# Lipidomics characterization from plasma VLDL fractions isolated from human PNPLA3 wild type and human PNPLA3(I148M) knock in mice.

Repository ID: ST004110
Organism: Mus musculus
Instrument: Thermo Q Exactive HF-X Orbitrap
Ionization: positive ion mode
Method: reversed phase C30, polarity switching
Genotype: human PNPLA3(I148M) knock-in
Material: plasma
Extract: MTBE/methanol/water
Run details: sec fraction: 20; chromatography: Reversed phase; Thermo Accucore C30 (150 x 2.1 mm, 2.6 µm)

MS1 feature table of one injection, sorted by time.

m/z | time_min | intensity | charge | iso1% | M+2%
551.2408 | 21.42 | 2.2e5 | - | - | -
337.2341 | 21.42 | 1.9e5 | - | - | -
406.2930 | 21.42 | 1.8e5 | - | - | -
365.1920 | 21.42 | 1.4e5 | - | - | -
252.1810 | 21.42 | 1.4e5 | - | - | -
955.7732 | 21.44 | 5.0e5 | 1 | 78 | -
337.1044 | 21.44 | 4.5e5 | - | - | -
1021.8571 | 21.44 | 3.1e5 | 1 | 90 | -
226.0991 | 21.44 | 2.5e5 | - | - | -
659.6045 | 21.44 | 2.1e5 | - | - | -
814.7156 | 21.44 | 2.0e5 | - | - | -
266.1965 | 21.44 | 1.9e5 | - | - | -
331.2091 | 21.44 | 1.9e5 | - | - | -
841.7264 | 21.45 | 4.7e5 | 1 | 49 | -
227.1001 | 21.45 | 3.2e5 | - | - | -
381.1493 | 21.45 | 2.3e5 | - | - | -
287.1464 | 21.45 | 2.1e5 | - | - | -
420.3320 | 21.45 | 1.8e5 | - | - | -
549.5372 | 21.45 | 1.5e5 | - | - | -
335.2189 | 21.45 | 1.4e5 | - | - | -
685.4364 | 21.46 | 3.5e5 | 1 | 53 | -
409.3120 | 21.46 | 3.1e5 | - | - | -
1002.8494 | 21.46 | 3.0e5 | 1 | 85 | -
443.3343 | 21.46 | 2.5e5 | - | - | -
237.1333 | 21.46 | 2.1e5 | - | - | -
345.1883 | 21.46 | 1.7e5 | - | - | -
222.1347 | 21.46 | 1.7e5 | - | - | -
561.5726 | 21.46 | 1.6e5 | - | - | -
425.2870 | 21.46 | 1.5e5 | - | - | -
667.6623 | 21.46 | 1.5e5 | - | - | -
938.8178 | 21.48 | 3.4e5 | 1 | 73 | -
221.1757 | 21.48 | 1.5e5 | - | - | -
257.1359 | 21.48 | 1.5e5 | - | - | -
325.2597 | 21.48 | 1.5e5 | - | - | -
328.2538 | 21.49 | 4.3e5 | - | - | -
709.6132 | 21.49 | 3.7e5 | - | - | -
995.8390 | 21.49 | 3.3e5 | - | - | -
680.5787 | 21.49 | 2.8e5 | - | - | -
979.8487 | 21.49 | 2.7e5 | - | - | -
815.7125 | 21.49 | 2.3e5 | - | - | -
437.1935 | 21.49 | 2.0e5 | - | - | -
277.2019 | 21.49 | 1.6e5 | - | - | -
647.6269 | 21.49 | 1.5e5 | - | - | -
311.2556 | 21.49 | 1.4e5 | - | - | -
518.2600 | 21.49 | 1.3e5 | - | - | -
272.1547 | 21.51 | 2.9e5 | - | - | -
266.1728 | 21.51 | 2.5e5 | - | - | -
743.6775 | 21.51 | 2.0e5 | - | - | -
329.2447 | 21.51 | 1.7e5 | - | - | -
226.1299 | 21.51 | 1.7e5 | - | - | -
323.1824 | 21.51 | 1.4e5 | - | - | -
443.1829 | 21.53 | 3.2e5 | - | - | -
221.1011 | 21.54 | 1.9e5 | - | - | -
227.0702 | 21.54 | 1.7e5 | - | - | -
299.1097 | 21.55 | 3.4e5 | - | - | -
726.6111 | 21.55 | 2.2e5 | - | - | -
369.2976 | 21.55 | 2.1e5 | - | - | -
325.1615 | 21.55 | 2.1e5 | - | - | -
210.0986 | 21.55 | 1.7e5 | - | - | -
413.2659 | 21.57 | 4.3e5 | - | - | -
341.2661 | 21.57 | 3.9e5 | - | - | -
229.1658 | 21.57 | 2.3e5 | - | - | -
270.1424 | 21.57 | 2.0e5 | - | - | -
340.3320 | 21.57 | 1.7e5 | - | - | -
858.7920 | 21.58 | 4.7e5 | - | - | -
986.8907 | 21.58 | 2.6e5 | - | - | -
263.1491 | 21.58 | 2.2e5 | - | - | -
393.3203 | 21.60 | 4.3e5 | - | - | -
970.8609 | 21.60 | 3.9e5 | - | - | -
257.1243 | 21.61 | 5.2e5 | - | - | -
225.9501 | 21.61 | 4.7e5 | - | - | -
225.9566 | 21.61 | 3.5e5 | - | - | -
272.9696 | 21.61 | 3.4e5 | - | - | -
505.5093 | 21.61 | 2.9e5 | - | - | -
248.1353 | 21.61 | 2.7e5 | - | - | -
571.4613 | 21.61 | 2.3e5 | - | - | -
645.6657 | 21.63 | 3.5e5 | - | - | -
294.1549 | 21.63 | 2.3e5 | - | - | -
253.1406 | 21.64 | 4.9e5 | - | - | -
958.8435 | 21.64 | 4.0e5 | - | - | -
995.8018 | 21.64 | 3.6e5 | - | - | -
746.6598 | 21.64 | 3.1e5 | - | - | -
971.8438 | 21.64 | 3.1e5 | - | - | -
261.0657 | 21.64 | 2.9e5 | - | - | -
301.4894 | 21.64 | 2.9e5 | - | - | -
384.3470 | 21.64 | 2.8e5 | - | - | -
438.2275 | 21.64 | 2.8e5 | - | - | -
227.1867 | 21.64 | 2.6e5 | - | - | -
244.1404 | 21.64 | 2.3e5 | - | - | -
212.1757 | 21.64 | 2.2e5 | - | - | -
466.3762 | 21.64 | 2.2e5 | - | - | -
294.9391 | 21.64 | 2.1e5 | - | - | -
997.8107 | 21.66 | 4.9e5 | 1 | 76 | -
203.1389 | 21.66 | 4.0e5 | - | - | -
665.5997 | 21.66 | 3.3e5 | - | - | -
477.4785 | 21.66 | 2.5e5 | - | - | -
309.2031 | 21.66 | 2.2e5 | - | - | -
232.1544 | 21.66 | 2.1e5 | - | - | -
364.3420 | 21.67 | 4.5e5 | - | - | -
229.1992 | 21.67 | 4.3e5 | - | - | -
244.1656 | 21.67 | 4.0e5 | - | - | -
510.4046 | 21.67 | 3.7e5 | - | - | -
905.7631 | 21.67 | 3.5e5 | - | - | -
408.3323 | 21.67 | 2.8e5 | - | - | -
1071.9408 | 21.67 | 2.8e5 | - | - | -
420.3318 | 21.67 | 2.5e5 | - | - | -
241.1294 | 21.67 | 2.4e5 | - | - | -
871.7156 | 21.68 | 4.8e5 | - | - | -
212.6981 | 21.68 | 4.6e5 | - | - | -
333.1880 | 21.68 | 4.6e5 | - | - | -
224.8993 | 21.68 | 4.5e5 | - | - | -
212.9428 | 21.68 | 3.8e5 | - | - | -
540.4476 | 21.68 | 3.2e5 | - | - | -
201.1598 | 21.68 | 3.0e5 | - | - | -
232.2035 | 21.68 | 2.1e5 | - | - | -
210.1603 | 21.68 | 1.7e5 | - | - | -
421.3518 | 21.70 | 2.9e5 | - | - | -
255.2178 | 21.70 | 2.2e5 | - | - | -
279.1440 | 21.70 | 2.2e5 | - | - | -
276.1191 | 21.70 | 2.1e5 | - | - | -
600.4680 | 21.70 | 2.0e5 | - | - | -
946.8611 | 21.71 | 2.6e5 | - | - | -
469.3933 | 21.71 | 2.0e5 | - | - | -
875.7528 | 21.71 | 1.7e5 | - | - | -
204.1595 | 21.71 | 1.5e5 | - | - | -
938.8178 | 21.73 | 4.9e5 | 1 | 46 | -
902.9225 | 21.73 | 4.8e5 | - | - | -
923.7461 | 21.73 | 3.7e5 | 1 | 67 | -
261.1961 | 21.73 | 2.0e5 | - | - | -
765.7196 | 21.73 | 2.0e5 | - | - | -
976.8672 | 21.73 | 2.0e5 | - | - | -
549.5373 | 21.73 | 1.6e5 | - | - | -
255.1450 | 21.73 | 1.6e5 | - | - | -
263.1491 | 21.74 | 2.1e5 | - | - | -
205.0748 | 21.74 | 1.8e5 | - | - | -
584.4735 | 21.74 | 1.6e5 | - | - | -
725.6880 | 21.76 | 2.5e5 | - | - | -
419.3151 | 21.76 | 1.7e5 | - | - | -
335.9780 | 21.76 | 1.3e5 | - | - | -
740.7011 | 21.77 | 1.8e5 | - | - | -
935.8351 | 21.79 | 2.4e5 | - | - | -
214.1802 | 21.79 | 1.7e5 | - | - | -
356.2852 | 21.79 | 1.7e5 | - | - | -
281.1595 | 21.79 | 1.7e5 | - | - | -
453.3980 | 21.80 | 1.5e5 | - | - | -
341.1568 | 21.80 | 1.4e5 | - | - | -
406.3291 | 21.82 | 4.1e5 | - | - | -
1004.8651 | 21.82 | 3.0e5 | - | - | -
989.8624 | 21.82 | 2.9e5 | 1 | 58 | -
210.0985 | 21.82 | 1.9e5 | - | - | -
301.1622 | 21.82 | 1.6e5 | - | - | -
288.1300 | 21.82 | 1.5e5 | - | - | -
325.1982 | 21.82 | 1.3e5 | - | - | -
940.8330 | 21.83 | 4.1e5 | 1 | 65 | -
311.1446 | 21.83 | 2.0e5 | - | - | -
224.1499 | 21.83 | 1.8e5 | - | - | -
248.1868 | 21.83 | 1.7e5 | - | - | -
452.3581 | 21.83 | 1.7e5 | - | - | -
212.1757 | 21.83 | 1.6e5 | - | - | -
240.1079 | 21.83 | 1.3e5 | - | - | -
220.1056 | 21.85 | 1.4e5 | - | - | -
895.7730 | 21.86 | 4.5e5 | 1 | 82 | -
961.8547 | 21.86 | 2.7e5 | 1 | 57 | -
858.7912 | 21.86 | 2.5e5 | - | - | -
343.2457 | 21.86 | 1.9e5 | - | - | -
787.6877 | 21.86 | 1.9e5 | - | - | -
381.3405 | 21.86 | 1.5e5 | - | - | -
730.6579 | 21.86 | 1.3e5 | - | - | -
341.2662 | 21.87 | 3.4e5 | - | - | -
415.3031 | 21.87 | 2.7e5 | - | - | -
814.7145 | 21.87 | 2.0e5 | - | - | -
369.2978 | 21.87 | 1.9e5 | - | - | -
561.5722 | 21.87 | 1.9e5 | - | - | -
744.6739 | 21.87 | 1.9e5 | - | - | -
291.2537 | 21.87 | 1.7e5 | - | - | -
261.1962 | 21.87 | 1.7e5 | - | - | -
689.6927 | 21.87 | 1.7e5 | - | - | -
589.6038 | 21.87 | 1.4e5 | - | - | -
556.4424 | 21.89 | 2.4e5 | - | - | -
705.5918 | 21.89 | 2.0e5 | - | - | -
409.3715 | 21.89 | 1.6e5 | - | - | -
1126.1206 | 21.89 | 1.4e5 | - | - | -
869.7581 | 21.90 | 5.0e5 | 1 | 43 | -
743.6776 | 21.90 | 1.9e5 | - | - | -
477.4786 | 21.90 | 1.7e5 | - | - | -
407.3345 | 21.90 | 1.6e5 | - | - | -
600.4688 | 21.90 | 1.5e5 | - | - | -
204.1241 | 21.90 | 1.4e5 | - | - | -
293.1969 | 21.90 | 1.3e5 | - | - | -
212.1394 | 21.92 | 1.8e5 | - | - | -
549.4816 | 21.92 | 1.6e5 | - | - | -
980.8618 | 21.94 | 3.4e5 | 1 | 81 | -
294.9388 | 21.95 | 1.6e5 | - | - | -
922.7904 | 21.95 | 1.6e5 | - | - | -
591.5650 | 21.95 | 1.4e5 | - | - | -
271.1765 | 21.95 | 1.4e5 | - | - | -
843.7411 | 21.96 | 1.8e5 | - | - | -
1098.0906 | 21.96 | 1.7e5 | - | - | -
278.2689 | 21.96 | 1.6e5 | - | - | -
288.1301 | 21.98 | 1.3e5 | - | - | -
202.1437 | 21.99 | 2.9e5 | - | - | -
249.1560 | 21.99 | 2.0e5 | - | - | -
840.7502 | 21.99 | 1.5e5 | - | - | -
263.0815 | 21.99 | 1.3e5 | - | - | -
936.8045 | 22.01 | 3.6e5 | - | - | -
210.0850 | 22.01 | 2.0e5 | - | - | -
293.1722 | 22.01 | 1.5e5 | - | - | -
392.2878 | 22.01 | 1.3e5 | - | - | -
443.3343 | 22.03 | 2.5e5 | - | - | -
278.1602 | 22.03 | 1.6e5 | - | - | -
339.1775 | 22.03 | 1.3e5 | - | - | -
267.1437 | 22.03 | 1.3e5 | - | - | -
925.7626 | 22.04 | 2.0e5 | - | - | -
432.2383 | 22.04 | 1.8e5 | - | - | -
475.3936 | 22.04 | 1.7e5 | - | - | -
207.1493 | 22.04 | 1.5e5 | - | - | -
701.7287 | 22.04 | 1.3e5 | - | - | -
942.8491 | 22.05 | 4.3e5 | - | - | -
344.1762 | 22.05 | 4.1e5 | - | - | -
213.1097 | 22.05 | 3.6e5 | - | - | -
226.2032 | 22.05 | 2.3e5 | - | - | -
243.1565 | 22.05 | 1.9e5 | - | - | -
245.1360 | 22.05 | 1.7e5 | - | - | -
329.1569 | 22.05 | 1.7e5 | - | - | -
209.1649 | 22.05 | 1.7e5 | - | - | -
872.7709 | 22.05 | 1.6e5 | - | - | -
313.1981 | 22.05 | 1.4e5 | - | - | -
276.1571 | 22.05 | 1.2e5 | - | - | -
961.8166 | 22.07 | 3.8e5 | 1 | 64 | -
1027.9045 | 22.07 | 3.7e5 | 1 | 78 | -
226.2101 | 22.07 | 1.9e5 | - | - | -
252.1812 | 22.07 | 1.6e5 | - | - | -
226.4542 | 22.07 | 1.3e5 | - | - | -
341.1569 | 22.08 | 1.5e5 | - | - | -
275.1464 | 22.08 | 1.4e5 | - | - | -
343.2454 | 22.08 | 1.2e5 | - | - | -
399.3083 | 22.10 | 4.2e5 | - | - | -
332.1489 | 22.10 | 2.2e5 | - | - | -
331.2092 | 22.10 | 2.1e5 | - | - | -
325.1983 | 22.10 | 1.7e5 | - | - | -
305.1574 | 22.10 | 1.5e5 | - | - | -
219.6996 | 22.11 | 2.3e5 | - | - | -
270.1424 | 22.11 | 2.0e5 | - | - | -
577.5166 | 22.11 | 2.0e5 | - | - | -
204.1595 | 22.11 | 1.8e5 | - | - | -
899.7470 | 22.11 | 1.8e5 | - | - | -
219.9505 | 22.11 | 1.6e5 | - | - | -
483.2719 | 22.13 | 2.0e5 | - | - | -
518.2601 | 22.13 | 1.7e5 | - | - | -
219.7060 | 22.13 | 1.7e5 | - | - | -
1001.8858 | 22.14 | 4.8e5 | 1 | 76 | -
213.0867 | 22.14 | 2.3e5 | - | - | -
791.6898 | 22.14 | 2.1e5 | - | - | -
232.1545 | 22.14 | 1.7e5 | - | - | -
265.1268 | 22.16 | 2.4e5 | - | - | -
981.8621 | 22.16 | 2.2e5 | - | - | -
294.1551 | 22.16 | 2.0e5 | - | - | -
757.6919 | 22.16 | 1.5e5 | - | - | -
982.8773 | 22.17 | 3.3e5 | - | - | -
287.1466 | 22.17 | 2.2e5 | - | - | -
915.7782 | 22.17 | 2.1e5 | - | - | -
966.8497 | 22.17 | 1.8e5 | - | - | -
258.1561 | 22.17 | 1.8e5 | - | - | -
212.1758 | 22.17 | 1.7e5 | - | - | -
273.1561 | 22.17 | 1.4e5 | - | - | -
390.2979 | 22.19 | 2.4e5 | - | - | -
329.1935 | 22.19 | 1.9e5 | - | - | -
407.3348 | 22.19 | 1.8e5 | - | - | -
288.1301 | 22.19 | 1.5e5 | - | - | -
374.3028 | 22.20 | 4.4e5 | - | - | -
240.1081 | 22.20 | 1.7e5 | - | - | -
469.3933 | 22.20 | 1.7e5 | - | - | -
212.1395 | 22.20 | 1.6e5 | - | - | -
283.1872 | 22.20 | 1.5e5 | - | - | -
278.1600 | 22.20 | 1.5e5 | - | - | -
275.1468 | 22.20 | 1.5e5 | - | - | -
341.2299 | 22.20 | 1.4e5 | - | - | -
688.6395 | 22.22 | 5.0e5 | - | - | -
392.3134 | 22.22 | 4.0e5 | - | - | -
415.2112 | 22.22 | 3.7e5 | - | - | -
409.3121 | 22.22 | 3.7e5 | - | - | -
1007.8645 | 22.22 | 3.6e5 | - | - | -
680.5787 | 22.22 | 3.3e5 | - | - | -
444.3237 | 22.22 | 2.4e5 | - | - | -
243.1565 | 22.22 | 2.0e5 | - | - | -
765.7199 | 22.22 | 2.0e5 | - | - | -
787.6883 | 22.22 | 2.0e5 | - | - | -
600.4685 | 22.22 | 1.9e5 | - | - | -
279.1438 | 22.22 | 1.9e5 | - | - | -
549.4821 | 22.22 | 1.8e5 | - | - | -
547.2888 | 22.22 | 1.7e5 | - | - | -
378.3210 | 22.22 | 1.6e5 | - | - | -
759.6734 | 22.23 | 3.4e5 | - | - | -
766.7177 | 22.23 | 2.5e5 | - | - | -
231.1201 | 22.23 | 2.3e5 | - | - | -
913.8402 | 22.23 | 2.2e5 | - | - | -
420.3319 | 22.23 | 1.9e5 | - | - | -
769.6924 | 22.23 | 1.9e5 | - | - | -
740.7031 | 22.23 | 1.9e5 | - | - | -
962.8537 | 22.23 | 1.8e5 | - | - | -
744.6759 | 22.23 | 1.7e5 | - | - | -
220.1056 | 22.23 | 1.5e5 | - | - | -
524.3676 | 22.23 | 1.5e5 | - | - | -
376.3186 | 22.25 | 5.1e5 | - | - | -
350.2664 | 22.25 | 4.0e5 | - | - | -
283.2128 | 22.25 | 2.1e5 | - | - | -
425.2872 | 22.25 | 1.9e5 | - | - | -
277.2020 | 22.25 | 1.4e5 | - | - | -
215.0791 | 22.26 | 4.1e5 | - | - | -
685.4362 | 22.26 | 3.7e5 | 1 | 44 | -
409.1982 | 22.26 | 2.2e5 | - | - | -
406.2930 | 22.26 | 2.0e5 | - | - | -
743.6780 | 22.26 | 1.9e5 | - | - | -
283.2243 | 22.28 | 3.2e5 | - | - | -
970.8815 | 22.28 | 3.0e5 | 1 | 54 | -
248.1868 | 22.28 | 1.9e5 | - | - | -
466.3767 | 22.28 | 1.8e5 | - | - | -
214.1802 | 22.28 | 1.5e5 | - | - | -
942.8482 | 22.29 | 2.3e5 | - | - | -
301.1621 | 22.29 | 1.6e5 | - | - | -
886.8229 | 22.31 | 4.2e5 | 1 | 70 | -
748.5245 | 22.31 | 3.0e5 | - | - | -
673.6971 | 22.31 | 2.5e5 | - | - | -
343.2242 | 22.31 | 2.0e5 | - | - | -
452.3581 | 22.31 | 1.6e5 | - | - | -
1071.9398 | 22.31 | 1.5e5 | - | - | -
335.9782 | 22.32 | 1.8e5 | - | - | -
757.6930 | 22.32 | 1.8e5 | - | - | -
207.1492 | 22.32 | 1.7e5 | - | - | -
876.7591 | 22.32 | 1.3e5 | - | - | -
897.7907 | 22.33 | 2.8e5 | 1 | 67 | -
373.1831 | 22.33 | 2.0e5 | - | - | -
841.7632 | 22.35 | 2.0e5 | - | - | -
872.7725 | 22.35 | 1.9e5 | - | - | -
773.7870 | 22.35 | 1.8e5 | - | - | -
224.1500 | 22.35 | 1.5e5 | - | - | -
245.1608 | 22.35 | 1.4e5 | - | - | -
392.2879 | 22.35 | 1.2e5 | - | - | -
563.5346 | 22.37 | 2.6e5 | - | - | -
266.1475 | 22.37 | 2.2e5 | - | - | -
940.8679 | 22.37 | 2.1e5 | 1 | 66 | -
542.4265 | 22.37 | 2.1e5 | - | - | -
591.5658 | 22.37 | 2.1e5 | - | - | -
692.6351 | 22.37 | 2.0e5 | - | - | -
263.0815 | 22.37 | 1.9e5 | - | - | -
235.1302 | 22.37 | 1.9e5 | - | - | -
477.4784 | 22.37 | 1.8e5 | - | - | -
381.3404 | 22.37 | 1.7e5 | - | - | -
278.2689 | 22.37 | 1.6e5 | - | - | -
902.8160 | 22.37 | 1.6e5 | - | - | -
255.2178 | 22.37 | 1.6e5 | - | - | -
240.1452 | 22.37 | 1.3e5 | - | - | -
893.7927 | 22.38 | 2.4e5 | - | - | -
537.5251 | 22.38 | 2.3e5 | - | - | -
432.2383 | 22.38 | 1.9e5 | - | - | -
730.6597 | 22.38 | 1.9e5 | - | - | -
204.1595 | 22.38 | 1.8e5 | - | - | -
302.2336 | 22.38 | 1.3e5 | - | - | -
981.8666 | 22.40 | 2.3e5 | - | - | -
875.7547 | 22.40 | 2.2e5 | - | - | -
337.2343 | 22.40 | 2.1e5 | - | - | -
283.1872 | 22.40 | 1.7e5 | - | - | -
209.1648 | 22.40 | 1.4e5 | - | - | -
257.1360 | 22.40 | 1.3e5 | - | - | -
228.1456 | 22.40 | 1.3e5 | - | - | -
982.8797 | 22.41 | 3.3e5 | - | - | -
990.8778 | 22.41 | 2.6e5 | - | - | -
1099.0929 | 22.41 | 2.6e5 | - | - | -
980.8658 | 22.41 | 2.2e5 | - | - | -
571.4614 | 22.41 | 2.0e5 | - | - | -
293.1721 | 22.41 | 1.5e5 | - | - | -
937.0054 | 22.41 | 1.4e5 | - | - | -
619.5966 | 22.41 | 1.4e5 | - | - | -
867.7787 | 22.42 | 4.1e5 | 1 | 79 | -
430.3643 | 22.42 | 2.2e5 | - | - | -
231.1201 | 22.42 | 1.9e5 | - | - | -
229.1048 | 22.42 | 1.7e5 | - | - | -
322.2717 | 22.42 | 1.4e5 | - | - | -
937.8190 | 22.44 | 3.9e5 | - | - | -
1003.9012 | 22.44 | 3.4e5 | 1 | 91 | -
761.6698 | 22.44 | 2.5e5 | - | - | -
565.5567 | 22.44 | 1.7e5 | - | - | -
252.1812 | 22.44 | 1.3e5 | - | - | -
368.3159 | 22.44 | 1.3e5 | - | - | -
262.0503 | 22.46 | 2.1e5 | - | - | -
739.7045 | 22.46 | 1.8e5 | - | - | -
251.1252 | 22.46 | 1.4e5 | - | - | -
217.1199 | 22.46 | 1.3e5 | - | - | -
299.1097 | 22.47 | 3.5e5 | - | - | -
993.0684 | 22.47 | 2.5e5 | - | - | -
384.3472 | 22.47 | 1.7e5 | - | - | -
309.2033 | 22.47 | 1.5e5 | - | - | -
914.8547 | 22.48 | 4.6e5 | 1 | 72 | -
551.2408 | 22.48 | 2.7e5 | - | - | -
686.4397 | 22.48 | 1.9e5 | - | - | -
364.3054 | 22.48 | 1.4e5 | - | - | -
729.7599 | 22.48 | 1.3e5 | - | - | -
220.1057 | 22.48 | 1.3e5 | - | - | -
365.1549 | 22.48 | 1.2e5 | - | - | -
365.1922 | 22.50 | 2.0e5 | - | - | -
